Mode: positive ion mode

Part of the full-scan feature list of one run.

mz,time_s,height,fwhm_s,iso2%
140.996,1082,1.6e1,8,-
410.785,1082,1.2e1,4,-
280.869,1082,5.1e0,6,-
122.969,1082,1.0e1,4,-
302.899,1082,9.8e0,3,-
113.876,1082,4.9e0,5,-
516.699,1082,4.1e0,4,-
206.939,1083,4.3e0,3,-
831.519,1083,3.0e0,4,-
523.731,1083,8.1e0,5,-
156.974,1084,3.3e1,5,-
642.657,1084,8.7e0,2,-
158.008,1084,1.9e1,5,-
201.002,1084,1.8e1,5,-
136.465,1084,1.2e1,10,-
125.470,1084,1.0e1,5,-
206.433,1084,7.1e0,7,-
597.671,1085,1.4e1,6,-
199.990,1085,1.1e1,4,-
124.962,1085,9.1e0,7,-
100.012,1085,6.9e0,4,-
108.968,1085,4.1e0,3,-
185.919,1085,1.5e1,4,-
131.936,1085,9.9e0,3,-
130.012,1085,5.1e0,4,-
115.970,1086,3.8e1,6,-
124.956,1086,9.1e0,4,-
273.893,1086,5.6e0,6,-
714.557,1086,5.1e0,5,-
112.021,1086,2.2e1,13,-
148.474,1086,7.7e0,5,-
318.804,1087,3.0e1,4,-
365.793,1087,1.1e1,4,-
102.018,1087,5.1e0,4,-
241.890,1088,3.2e1,3,-
193.919,1088,1.1e1,6,-
264.874,1088,1.1e1,5,-
132.973,1088,4.1e0,3,-
140.959,1088,1.9e1,3,-
100.961,1088,5.1e0,5,-
509.729,1089,2.4e1,5,-
453.799,1089,2.7e1,4,-
318.799,1089,2.6e1,4,-
259.891,1090,3.7e1,3,-
133.932,1090,4.1e0,5,-
288.895,1091,1.5e1,4,-
125.968,1091,1.3e1,3,-
449.826,1091,6.1e0,4,-
263.869,1091,3.7e1,4,-
262.866,1091,1.9e1,3,-
129.954,1091,9.4e0,6,-
145.973,1091,7.9e0,3,-
126.973,1092,1.5e1,4,-
131.975,1092,1.4e1,9,-
115.967,1093,2.4e1,7,-
236.939,1093,1.1e1,3,-
253.862,1093,3.9e0,5,-
156.972,1093,1.6e1,4,-
276.905,1093,1.6e1,6,-
112.017,1093,1.6e1,5,-
117.963,1093,1.0e1,5,-
273.891,1093,5.1e0,6,-
263.874,1094,3.4e1,9,-
200.000,1094,4.1e0,4,-
512.831,1094,9.1e0,5,-
251.898,1094,3.0e0,5,-
100.014,1095,5.0e0,5,-
341.845,1095,4.1e0,4,-
185.923,1095,4.1e0,3,-
140.959,1095,1.7e1,3,-
146.935,1095,5.1e0,4,-
624.658,1095,3.0e0,2,-
184.990,1096,1.5e1,4,-
100.511,1096,1.3e1,7,-
288.888,1096,9.6e0,6,-
135.946,1097,1.0e1,5,-
379.813,1097,3.0e0,4,-
275.897,1098,1.9e1,5,-
118.947,1098,1.7e1,4,-
408.788,1099,2.9e1,5,-
156.971,1099,1.5e1,4,-
464.736,1099,4.7e0,2,-
139.027,1099,3.0e0,5,-
111.024,1099,1.7e1,7,-
245.863,1099,3.0e0,4,-
143.965,1100,3.7e1,7,-
101.965,1100,4.1e0,3,-
459.742,1100,3.0e0,4,-
336.890,1100,3.0e0,3,-
243.890,1100,3.0e0,4,-
140.961,1101,1.5e1,5,-
118.944,1101,1.5e1,4,-
180.993,1101,5.1e0,6,-
107.948,1101,4.1e0,5,-
111.977,1101,3.6e1,5,-
137.970,1101,5.1e0,4,-
110.522,1101,2.0e0,5,-
410.784,1102,8.1e0,5,-
112.961,1103,2.0e1,5,-
144.999,1103,4.1e0,4,-
